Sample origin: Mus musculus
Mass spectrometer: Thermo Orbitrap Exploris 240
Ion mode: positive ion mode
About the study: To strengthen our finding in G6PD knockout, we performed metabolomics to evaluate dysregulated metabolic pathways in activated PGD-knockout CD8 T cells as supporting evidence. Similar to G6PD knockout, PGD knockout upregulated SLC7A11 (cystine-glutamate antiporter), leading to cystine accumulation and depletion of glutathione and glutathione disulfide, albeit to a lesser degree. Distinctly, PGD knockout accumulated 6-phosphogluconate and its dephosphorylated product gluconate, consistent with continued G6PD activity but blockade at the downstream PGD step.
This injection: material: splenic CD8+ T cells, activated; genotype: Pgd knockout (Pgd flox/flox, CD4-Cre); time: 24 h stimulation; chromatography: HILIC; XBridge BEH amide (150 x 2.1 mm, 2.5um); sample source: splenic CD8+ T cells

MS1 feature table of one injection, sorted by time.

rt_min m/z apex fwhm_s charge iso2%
16.32 309.151 1.7e5 10 1 -
16.32 331.133 1.5e5 10 1 -
16.32 385.146 1.3e5 10 1 -
16.32 171.053 1.3e5 19 - -
16.32 407.128 1.2e5 10 - -
16.32 287.169 1.1e5 8 1 -
16.32 138.052 8.0e4 11 - -
16.32 373.015 7.3e4 24 - -
16.32 451.091 7.2e4 10 - -
16.32 253.056 6.6e4 13 - -
16.32 505.104 5.0e4 11 - -
16.32 193.035 4.2e4 14 - -
16.32 485.204 3.9e4 8 - -
16.32 344.086 3.1e4 14 - -
16.32 371.125 3.1e4 14 - -
16.32 549.068 3.1e4 10 - -
16.32 561.199 3.1e4 7 - -
16.34 265.187 6.2e5 10 1 -
16.34 212.149 9.9e4 24 1 -
16.34 249.038 9.3e4 11 - -
16.34 429.109 7.8e4 11 1 -
16.34 195.126 7.4e4 5 - -
16.34 483.123 6.8e4 13 - -
16.34 527.086 3.9e4 11 - -
16.34 227.658 3.6e4 28 - -
16.34 251.033 3.4e4 14 - -
16.37 274.013 7.0e4 112 - -
16.39 272.017 1.9e5 117 - -
16.47 508.003 3.1e4 130 - -
16.49 257.179 6.9e4 28 - -
16.54 353.015 3.2e4 33 - -
16.57 126.102 6.2e4 59 - -
16.68 174.123 3.4e4 10 - -
16.71 122.071 1.3e5 15 - -
16.77 195.117 3.3e4 55 - -
16.80 132.102 4.7e5 52 - -
16.80 327.201 9.7e4 157 - -
16.86 170.092 3.1e5 90 - -
16.86 195.127 4.8e4 14 - -
16.86 195.130 3.4e4 33 - -
16.92 189.134 7.2e4 11 - -
16.95 195.117 5.2e4 35 - -
16.97 157.133 3.9e5 19 1 -
16.97 122.071 2.2e5 31 1 -
16.97 184.181 1.1e5 6 - -
16.97 220.925 6.7e4 39 - -
16.97 159.149 5.0e4 6 - -
16.97 195.117 4.4e4 23 - -
16.99 175.113 3.2e5 9 - -
16.99 186.160 1.1e5 35 1 -
16.99 175.109 7.6e4 5 - -
16.99 175.109 6.0e4 23 - -
16.99 212.128 4.0e4 60 - -
16.99 238.147 3.6e4 63 - -
17.02 175.106 6.9e4 12 - -
17.02 144.048 6.6e4 34 - -
17.02 213.075 4.7e4 12 - -
17.02 175.133 4.5e4 15 - -
17.02 186.058 3.4e4 58 - -
17.04 301.205 1.6e5 67 - -
17.04 287.222 4.4e4 55 - -
17.06 202.078 5.9e5 63 - -
17.06 130.097 3.6e5 23 1 -
17.06 219.109 2.9e5 15 1 -
17.06 157.108 2.9e5 23 1 -
17.06 349.230 1.5e5 9 - -
17.06 227.660 1.4e5 12 - -
17.06 219.083 1.4e5 11 - -
17.06 295.078 1.1e5 12 - -
17.06 317.060 9.6e4 13 - -
17.06 371.212 8.8e4 8 - -
17.06 373.055 4.2e4 11 - -
17.06 389.257 3.9e4 125 - -
17.06 272.113 3.3e4 65 - -
17.08 158.092 5.9e5 22 1 -
17.08 179.090 8.4e4 12 - -
17.08 193.143 4.8e4 57 - -
17.10 175.114 4.3e5 12 - -
17.10 175.125 2.5e5 16 1 75
17.10 175.111 1.6e5 12 - -
17.10 175.132 8.9e4 12 - -
17.10 175.107 7.4e4 6 - -
17.10 241.153 3.9e4 60 - -
17.10 324.183 3.1e4 126 - -
17.12 191.164 4.3e4 58 - -
17.12 234.170 3.7e4 67 - -
17.15 240.180 5.0e5 55 1 -
17.15 175.115 3.3e5 26 - -
17.15 284.207 2.2e5 58 1 -
17.15 212.149 1.7e5 57 1 -
17.15 168.123 1.4e5 67 - -
17.15 196.154 1.1e5 55 - -
17.15 328.233 7.0e4 57 - -
17.15 304.248 4.3e4 52 - -
17.15 166.086 4.2e4 65 - -
17.15 210.116 3.5e4 52 - -
17.15 180.102 3.0e4 53 - -
17.17 169.095 5.3e5 16 1 -
17.17 133.086 3.1e5 110 - -
17.17 191.077 1.5e5 16 - -
